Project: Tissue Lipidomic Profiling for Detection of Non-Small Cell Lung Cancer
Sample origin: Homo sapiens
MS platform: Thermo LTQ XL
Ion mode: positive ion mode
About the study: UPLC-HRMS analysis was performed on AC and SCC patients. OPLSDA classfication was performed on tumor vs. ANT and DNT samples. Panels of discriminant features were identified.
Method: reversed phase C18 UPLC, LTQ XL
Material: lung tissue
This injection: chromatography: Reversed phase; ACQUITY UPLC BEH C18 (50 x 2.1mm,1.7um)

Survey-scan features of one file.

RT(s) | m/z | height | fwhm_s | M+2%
583 | 818.0591 | 1.5e4 | 13 | -
583 | 872.6545 | 1.5e4 | 8 | -
583 | 691.4622 | 1.4e4 | 14 | -
583 | 784.1579 | 1.4e4 | 13 | -
583 | 731.6872 | 1.4e4 | 13 | -
583 | 838.4233 | 1.4e4 | 12 | -
583 | 692.3296 | 1.4e4 | 13 | -
583 | 667.9425 | 1.4e4 | 8 | -
583 | 754.9546 | 1.4e4 | 10 | -
583 | 716.0306 | 1.4e4 | 7 | -
583 | 840.6387 | 1.4e4 | 14 | -
583 | 715.9314 | 1.4e4 | 7 | -
583 | 736.4471 | 1.4e4 | 18 | -
583 | 781.0270 | 1.4e4 | 9 | -
583 | 817.9994 | 1.4e4 | 13 | -
583 | 693.9913 | 1.3e4 | 11 | -
583 | 841.9067 | 1.3e4 | 11 | -
583 | 754.9015 | 1.3e4 | 7 | -
583 | 714.1095 | 1.3e4 | 11 | -
583 | 755.9443 | 1.3e4 | 9 | -
583 | 717.8611 | 1.3e4 | 6 | -
583 | 668.8848 | 1.3e4 | 11 | -
583 | 691.2896 | 1.3e4 | 7 | -
583 | 819.1770 | 1.3e4 | 11 | -
583 | 690.4229 | 1.2e4 | 10 | -
583 | 753.9666 | 1.2e4 | 7 | -
583 | 693.1667 | 1.2e4 | 11 | -
583 | 739.9937 | 1.2e4 | 11 | -
583 | 779.8739 | 1.2e4 | 7 | -
583 | 871.4272 | 1.1e4 | 9 | -
583 | 842.0311 | 1.1e4 | 10 | -
583 | 873.8850 | 1.1e4 | 5 | -
583 | 668.0167 | 1.1e4 | 11 | -
583 | 813.9807 | 1.1e4 | 18 | -
583 | 716.1124 | 1.1e4 | 6 | -
583 | 669.7104 | 1.1e4 | 7 | -
583 | 668.0611 | 1.1e4 | 7 | -
583 | 843.1980 | 1.1e4 | 7 | -
583 | 839.5195 | 1.1e4 | 9 | -
583 | 759.6473 | 1.1e4 | 5 | -
583 | 755.9971 | 1.0e4 | 6 | -
583 | 875.1843 | 1.0e4 | 5 | -
583 | 785.8547 | 1.0e4 | 11 | -
583 | 740.9540 | 1.0e4 | 9 | -
583 | 873.7737 | 1.0e4 | 6 | -
583 | 755.8548 | 1.0e4 | 6 | -
583 | 690.5963 | 1.0e4 | 9 | -
583 | 752.9271 | 9.8e3 | 5 | -
583 | 783.1674 | 9.8e3 | 9 | -
583 | 671.3359 | 9.8e3 | 6 | -
583 | 648.9404 | 9.6e3 | 8 | -
583 | 647.3251 | 9.5e3 | 6 | -
583 | 715.1998 | 9.5e3 | 6 | -
583 | 694.0379 | 9.5e3 | 9 | -
583 | 757.5499 | 9.5e3 | 6 | -
583 | 669.6798 | 9.4e3 | 7 | -
583 | 756.8463 | 9.3e3 | 6 | -
583 | 875.0734 | 9.2e3 | 7 | -
583 | 838.3608 | 9.1e3 | 11 | -
583 | 764.6643 | 9.1e3 | 7 | -
583 | 739.0349 | 9.0e3 | 7 | -
583 | 754.8115 | 9.0e3 | 6 | -
583 | 713.2816 | 8.9e3 | 6 | -
583 | 816.9452 | 8.9e3 | 14 | -
583 | 871.3605 | 8.8e3 | 6 | -
583 | 689.5544 | 8.8e3 | 7 | -
583 | 714.1906 | 8.7e3 | 6 | -
583 | 812.9317 | 8.7e3 | 10 | -
583 | 667.1945 | 8.5e3 | 7 | -
583 | 668.8407 | 8.2e3 | 7 | -
583 | 693.1984 | 8.0e3 | 7 | -
583 | 872.5439 | 8.0e3 | 6 | -
583 | 873.8409 | 7.9e3 | 6 | -
583 | 669.7541 | 7.8e3 | 10 | -
583 | 839.5823 | 2.2e4 | 15 | -
583 | 840.7433 | 2.0e4 | 12 | -
583 | 693.1206 | 2.0e4 | 13 | -
583 | 668.7662 | 1.9e4 | 12 | -
583 | 669.5917 | 1.3e4 | 10 | -
583 | 873.9522 | 1.2e4 | 10 | -
583 | 753.9133 | 1.1e4 | 10 | -
583 | 872.7216 | 9.7e3 | 9 | -
583 | 707.0648 | 8.8e3 | 18 | -
583 | 763.7363 | 8.7e3 | 14 | -
583 | 792.5632 | 8.7e3 | 9 | -
583 | 757.4739 | 8.3e3 | 18 | -
583 | 758.4686 | 7.8e3 | 12 | -
583 | 764.7440 | 7.6e3 | 11 | -
583 | 820.2987 | 4.7e3 | 7 | -
585 | 789.0706 | 4.3e4 | 20 | -
585 | 788.0144 | 4.0e4 | 20 | -
585 | 840.8069 | 3.6e4 | 11 | -
585 | 782.0117 | 3.6e4 | 11 | 48
585 | 691.3371 | 3.6e4 | 11 | -
585 | 692.2043 | 3.4e4 | 11 | -
585 | 841.9700 | 3.4e4 | 11 | -
585 | 780.9704 | 3.4e4 | 11 | 72
585 | 790.1291 | 2.9e4 | 16 | -
585 | 732.6859 | 2.2e4 | 12 | -
585 | 736.4815 | 2.2e4 | 20 | -
585 | 690.4717 | 2.2e4 | 10 | -
585 | 783.0553 | 2.1e4 | 11 | -
585 | 779.9310 | 2.0e4 | 12 | -
585 | 843.1357 | 2.0e4 | 13 | -
585 | 693.0732 | 1.9e4 | 10 | -
585 | 786.9636 | 1.7e4 | 13 | -
585 | 741.0071 | 1.7e4 | 13 | -
585 | 791.1892 | 1.4e4 | 13 | -
585 | 732.5623 | 1.1e4 | 13 | -
585 | 706.1692 | 8.2e3 | 12 | -
585 | 778.8950 | 7.1e3 | 6 | -
585 | 666.1936 | 6.9e3 | 10 | -
585 | 737.4364 | 6.6e3 | 7 | -
585 | 814.0678 | 6.2e3 | 11 | -
585 | 807.1772 | 6.1e3 | 7 | -
585 | 733.5081 | 5.2e3 | 9 | -
586 | 759.5962 | 4.7e4 | 12 | -
586 | 841.8653 | 2.3e4 | 13 | -
586 | 690.5495 | 2.2e4 | 13 | -
586 | 691.4152 | 2.1e4 | 11 | -
586 | 843.0307 | 2.1e4 | 13 | -
586 | 839.6456 | 2.1e4 | 12 | -
586 | 899.0851 | 1.5e4 | 13 | -
586 | 741.9696 | 1.4e4 | 11 | -
586 | 740.0467 | 1.2e4 | 11 | -
586 | 730.6764 | 1.1e4 | 13 | -
586 | 792.3922 | 9.4e3 | 13 | -
586 | 689.6082 | 9.3e3 | 6 | -
586 | 844.4592 | 8.9e3 | 11 | -
586 | 688.6332 | 8.8e3 | 11 | -
586 | 778.7589 | 8.8e3 | 11 | -
586 | 777.7242 | 8.2e3 | 11 | -
586 | 845.6299 | 8.1e3 | 11 | -
586 | 689.4955 | 8.1e3 | 11 | -
586 | 897.7315 | 7.9e3 | 11 | -
586 | 791.3299 | 7.8e3 | 13 | -
586 | 793.4563 | 6.4e3 | 11 | -
586 | 779.7956 | 5.0e3 | 6 | -
586 | 843.2903 | 4.9e3 | 6 | -
586 | 687.7729 | 4.9e3 | 6 | -
586 | 733.5515 | 4.8e3 | 11 | -
586 | 729.7362 | 4.7e3 | 9 | -
586 | 757.6070 | 4.5e3 | 6 | -
586 | 896.4509 | 4.4e3 | 6 | -
586 | 899.0152 | 4.2e3 | 6 | -
588 | 190.1504 | 3.4e4 | 13 | -
588 | 196.2531 | 3.2e4 | 11 | -
588 | 811.6468 | 3.0e4 | 7 | -
588 | 190.2756 | 2.5e4 | 10 | -
588 | 781.9176 | 2.3e4 | 13 | -
588 | 735.4443 | 2.3e4 | 11 | -
588 | 733.7181 | 2.2e4 | 13 | -
588 | 758.5994 | 2.1e4 | 13 | -
588 | 736.3957 | 2.0e4 | 11 | -
588 | 808.5136 | 1.9e4 | 10 | -
588 | 732.7714 | 1.9e4 | 11 | -
588 | 900.2553 | 1.9e4 | 13 | -
588 | 901.5436 | 1.8e4 | 11 | -
588 | 651.8742 | 1.8e4 | 10 | -
588 | 790.0342 | 1.7e4 | 11 | -
588 | 780.8762 | 1.7e4 | 11 | -
588 | 689.6853 | 1.7e4 | 11 | -
588 | 714.3249 | 1.7e4 | 11 | -
588 | 716.8143 | 1.6e4 | 10 | -
588 | 787.0585 | 1.6e4 | 11 | -
588 | 898.9688 | 1.6e4 | 11 | -
588 | 788.1118 | 1.6e4 | 11 | -
588 | 717.8125 | 1.6e4 | 11 | -
588 | 673.5896 | 1.6e4 | 11 | -
588 | 834.0854 | 1.6e4 | 10 | -
588 | 763.4227 | 1.5e4 | 9 | -
588 | 760.3016 | 1.5e4 | 13 | -
588 | 844.1984 | 1.5e4 | 11 | -
588 | 840.7020 | 1.5e4 | 11 | -
588 | 839.7501 | 1.5e4 | 7 | -
588 | 758.7807 | 1.5e4 | 10 | -
588 | 674.4235 | 1.5e4 | 11 | -
588 | 762.4157 | 1.5e4 | 10 | -
588 | 692.2823 | 1.5e4 | 11 | -
588 | 713.3331 | 1.5e4 | 12 | -
588 | 713.4157 | 1.5e4 | 11 | -
588 | 791.0937 | 1.5e4 | 9 | -
588 | 835.2343 | 1.5e4 | 10 | -
588 | 869.1582 | 1.5e4 | 10 | -
588 | 865.5056 | 1.5e4 | 10 | -
588 | 715.9003 | 1.4e4 | 10 | -
588 | 692.1251 | 1.4e4 | 7 | -
588 | 788.9772 | 1.4e4 | 13 | -
588 | 781.0635 | 1.4e4 | 10 | -
588 | 901.4273 | 1.4e4 | 13 | -
588 | 715.2359 | 1.4e4 | 10 | -
588 | 783.9110 | 1.4e4 | 11 | -
588 | 900.3715 | 1.4e4 | 11 | -
588 | 759.7779 | 1.4e4 | 10 | -
588 | 842.9250 | 1.3e4 | 13 | -
588 | 789.1667 | 1.3e4 | 11 | -
588 | 741.0934 | 1.3e4 | 9 | -
588 | 717.7292 | 1.3e4 | 6 | -
588 | 757.6931 | 1.3e4 | 6 | -
588 | 840.9108 | 1.3e4 | 7 | -
588 | 926.5370 | 1.3e4 | 10 | -
588 | 690.6281 | 1.3e4 | 11 | -
588 | 832.9384 | 1.3e4 | 6 | -
588 | 651.0817 | 1.3e4 | 10 | -
588 | 844.0929 | 1.2e4 | 11 | -
588 | 652.5974 | 1.2e4 | 11 | -
588 | 739.1746 | 1.2e4 | 5 | -
588 | 780.0236 | 1.2e4 | 7 | -
588 | 740.1332 | 1.2e4 | 11 | -
588 | 692.9941 | 1.2e4 | 7 | -
588 | 689.7638 | 1.2e4 | 13 | -
588 | 838.4877 | 1.2e4 | 6 | -
588 | 833.0423 | 1.2e4 | 12 | -
588 | 652.6687 | 1.2e4 | 9 | -
588 | 731.8260 | 1.2e4 | 5 | -
588 | 897.8019 | 1.2e4 | 13 | -
588 | 672.7569 | 1.1e4 | 7 | -
588 | 835.1303 | 1.1e4 | 6 | -
588 | 902.7187 | 1.1e4 | 9 | -
588 | 757.7845 | 1.1e4 | 6 | -
588 | 782.8659 | 1.1e4 | 11 | -
588 | 834.1894 | 1.1e4 | 11 | -
588 | 672.8322 | 1.1e4 | 7 | -
588 | 651.8036 | 1.1e4 | 11 | -
588 | 927.8829 | 1.1e4 | 8 | -
588 | 675.2592 | 1.1e4 | 6 | -
588 | 831.8971 | 1.1e4 | 6 | -
588 | 844.3032 | 1.1e4 | 7 | -
588 | 784.1000 | 1.1e4 | 6 | -
588 | 736.3102 | 1.0e4 | 12 | -
588 | 863.1921 | 1.0e4 | 6 | -
588 | 673.6643 | 1.0e4 | 6 | -
588 | 929.1086 | 1.0e4 | 6 | -
588 | 927.7606 | 1.0e4 | 8 | -
588 | 651.1537 | 1.0e4 | 6 | -
588 | 759.5067 | 1.0e4 | 6 | -
588 | 900.1386 | 1.0e4 | 9 | -
588 | 693.9436 | 1.0e4 | 6 | -
588 | 898.8988 | 1.0e4 | 15 | -
588 | 673.5144 | 1.0e4 | 7 | -
588 | 742.9339 | 1.0e4 | 7 | -
588 | 807.3214 | 9.9e3 | 9 | -
588 | 732.8574 | 9.9e3 | 9 | -
588 | 925.1946 | 9.8e3 | 6 | -
588 | 653.3920 | 9.5e3 | 6 | -
588 | 676.0207 | 8.8e3 | 6 | -
588 | 964.9366 | 8.8e3 | 5 | -
588 | 839.4772 | 8.3e3 | 9 | -
588 | 712.0404 | 8.3e3 | 15 | -
588 | 811.7120 | 4.9e4 | 12 | -
588 | 809.5116 | 4.9e4 | 11 | -
588 | 810.5094 | 4.5e4 | 10 | -
588 | 715.9832 | 4.3e4 | 13 | -
588 | 761.5044 | 4.1e4 | 12 | -
588 | 715.0708 | 3.7e4 | 13 | -
588 | 759.6873 | 3.5e4 | 12 | -
588 | 762.5081 | 3.5e4 | 11 | -
588 | 715.1530 | 3.3e4 | 11 | -
588 | 716.8971 | 3.2e4 | 13 | -
588 | 866.8311 | 3.1e4 | 11 | -
588 | 865.6160 | 2.8e4 | 12 | -
588 | 714.2424 | 2.7e4 | 12 | -
588 | 865.7258 | 2.6e4 | 12 | -
588 | 809.6104 | 2.6e4 | 9 | -
588 | 808.4148 | 2.5e4 | 11 | 74
588 | 812.8146 | 2.5e4 | 11 | -
588 | 864.5130 | 2.4e4 | 12 | -
588 | 716.0654 | 2.4e4 | 12 | -
588 | 758.6900 | 2.2e4 | 11 | -
588 | 868.0489 | 1.9e4 | 11 | -
588 | 867.9387 | 1.9e4 | 11 | -
588 | 714.1603 | 1.8e4 | 11 | -
588 | 864.4034 | 1.8e4 | 11 | -
588 | 866.9409 | 1.6e4 | 11 | -
588 | 863.3028 | 1.4e4 | 11 | -
588 | 674.3483 | 1.2e4 | 11 | -
588 | 675.1835 | 1.2e4 | 11 | -
588 | 711.0844 | 1.1e4 | 15 | -
588 | 813.9204 | 7.8e3 | 6 | -
588 | 687.8504 | 6.0e3 | 9 | -
588 | 845.5248 | 5.8e3 | 9 | -
588 | 779.7021 | 5.8e3 | 9 | -
588 | 846.6973 | 5.5e3 | 6 | -
588 | 778.6656 | 5.3e3 | 6 | -
588 | 688.7107 | 5.2e3 | 6 | -
590 | 785.5604 | 2.2e4 | 14 | -
590 | 736.8035 | 1.9e4 | 12 | 43
590 | 735.8509 | 1.6e4 | 12 | -
590 | 711.9896 | 9.7e3 | 15 | -
590 | 813.1884 | 8.0e3 | 15 | -
590 | 814.3572 | 5.5e3 | 15 | -
590 | 710.1823 | 5.1e3 | 13 | -
590 | 712.8961 | 4.7e3 | 14 | -
590 | 817.6906 | 4.4e3 | 13 | -
591 | 760.6641 | 5.9e4 | 15 | -
591 | 770.6080 | 4.8e4 | 13 | -
591 | 760.4931 | 4.0e4 | 7 | -
591 | 760.7014 | 3.8e4 | 8 | -
591 | 811.5639 | 3.6e4 | 5 | -
591 | 811.6584 | 3.0e4 | 27 | -
591 | 776.5462 | 2.6e4 | 11 | -
591 | 797.6261 | 2.6e4 | 11 | -
591 | 202.6541 | 2.5e4 | 18 | -
591 | 760.4284 | 2.4e4 | 11 | -
591 | 760.4056 | 2.3e4 | 13 | -
591 | 787.6616 | 2.3e4 | 12 | -
591 | 760.4696 | 2.2e4 | 13 | -
591 | 786.7075 | 2.2e4 | 13 | -
591 | 283.7561 | 2.1e4 | 7 | -
591 | 739.7256 | 1.8e4 | 12 | -
591 | 737.8975 | 1.6e4 | 10 | -
591 | 761.4091 | 1.6e4 | 9 | -
591 | 786.5129 | 1.6e4 | 13 | -
591 | 760.2563 | 1.4e4 | 13 | -
591 | 760.8682 | 1.4e4 | 8 | -
591 | 760.3952 | 1.4e4 | 11 | -
591 | 839.1520 | 1.4e4 | 10 | -
591 | 737.7574 | 1.4e4 | 14 | -
591 | 731.6425 | 1.2e4 | 15 | -
591 | 784.6059 | 1.2e4 | 8 | -
591 | 735.9359 | 1.2e4 | 9 | -
591 | 761.7895 | 1.1e4 | 8 | -
591 | 835.7260 | 1.1e4 | 10 | -
591 | 841.4746 | 1.1e4 | 6 | -
591 | 840.4163 | 1.1e4 | 10 | -
591 | 785.4999 | 1.1e4 | 13 | -
591 | 695.2389 | 1.1e4 | 8 | -
591 | 734.9864 | 1.0e4 | 9 | -
591 | 782.3624 | 1.0e4 | 10 | -
591 | 737.6706 | 1.0e4 | 9 | -
591 | 837.9287 | 1.0e4 | 9 | -
591 | 788.7185 | 9.8e3 | 10 | -
591 | 835.6213 | 9.6e3 | 8 | -
591 | 834.5751 | 9.5e3 | 8 | -
591 | 760.3367 | 9.4e3 | 10 | -
591 | 740.6851 | 9.4e3 | 10 | -
591 | 814.2934 | 9.3e3 | 15 | -
591 | 736.8894 | 9.2e3 | 7 | -
591 | 760.2103 | 9.2e3 | 19 | -
591 | 837.9951 | 8.7e3 | 8 | -
591 | 693.3674 | 8.7e3 | 10 | -
591 | 837.8247 | 8.7e3 | 8 | -
591 | 739.8122 | 8.5e3 | 6 | -
591 | 736.7170 | 8.2e3 | 8 | -
591 | 896.0909 | 8.1e3 | 8 | -
591 | 836.8781 | 8.0e3 | 11 | -
591 | 783.3122 | 7.9e3 | 8 | -
591 | 694.2384 | 7.9e3 | 8 | -
591 | 692.5759 | 7.9e3 | 7 | -
591 | 785.3109 | 7.8e3 | 8 | -
591 | 737.9850 | 7.7e3 | 8 | -
591 | 897.2544 | 7.6e3 | 8 | -
591 | 696.0351 | 7.5e3 | 8 | -
591 | 898.5372 | 7.5e3 | 8 | -
591 | 786.3606 | 7.4e3 | 12 | -
591 | 672.4025 | 7.4e3 | 9 | -
591 | 755.2329 | 7.4e3 | 12 | -
591 | 762.9382 | 7.3e3 | 10 | -
591 | 784.7024 | 7.2e3 | 9 | -
591 | 737.0306 | 7.1e3 | 11 | -
591 | 868.5705 | 7.1e3 | 11 | -
591 | 695.1605 | 7.0e3 | 7 | -
591 | 714.7646 | 6.9e3 | 14 | -
591 | 694.3663 | 6.9e3 | 8 | -
591 | 869.8602 | 6.8e3 | 13 | -
591 | 734.9008 | 6.8e3 | 6 | -
591 | 814.4569 | 6.8e3 | 7 | -
592 | 738.7679 | 2.0e4 | 14 | -
592 | 839.2569 | 2.0e4 | 14 | -
592 | 783.4067 | 2.0e4 | 14 | 72
592 | 784.4527 | 1.9e4 | 12 | -
592 | 838.0990 | 1.9e4 | 14 | -
592 | 784.3581 | 1.6e4 | 10 | -
592 | 840.3121 | 1.5e4 | 10 | -
592 | 738.8537 | 1.4e4 | 10 | -
592 | 758.2645 | 1.3e4 | 15 | -
592 | 713.8543 | 1.2e4 | 15 | -
592 | 759.2608 | 1.1e4 | 15 | -
592 | 815.4653 | 1.1e4 | 15 | -
592 | 840.3620 | 1.1e4 | 13 | -
592 | 782.4134 | 1.1e4 | 13 | -
592 | 712.9464 | 1.1e4 | 15 | -
592 | 757.2711 | 1.0e4 | 15 | -
592 | 739.6816 | 1.0e4 | 13 | -
592 | 735.8976 | 1.0e4 | 14 | -
592 | 836.9437 | 1.0e4 | 10 | -
592 | 871.0843 | 1.0e4 | 15 | -
592 | 756.2224 | 9.8e3 | 15 | -
592 | 740.6408 | 9.7e3 | 13 | -
592 | 839.2023 | 9.6e3 | 13 | -
592 | 783.4571 | 8.7e3 | 13 | -
592 | 838.2046 | 7.4e3 | 7 | -
592 | 835.6782 | 7.4e3 | 11 | -
592 | 757.1255 | 7.3e3 | 13 | -
592 | 872.2012 | 6.8e3 | 11 | -
592 | 872.3121 | 6.8e3 | 13 | -
592 | 757.2160 | 6.5e3 | 14 | -
592 | 808.0466 | 6.3e3 | 13 | -
592 | 834.6314 | 6.1e3 | 11 | -
592 | 670.6984 | 5.9e3 | 13 | -
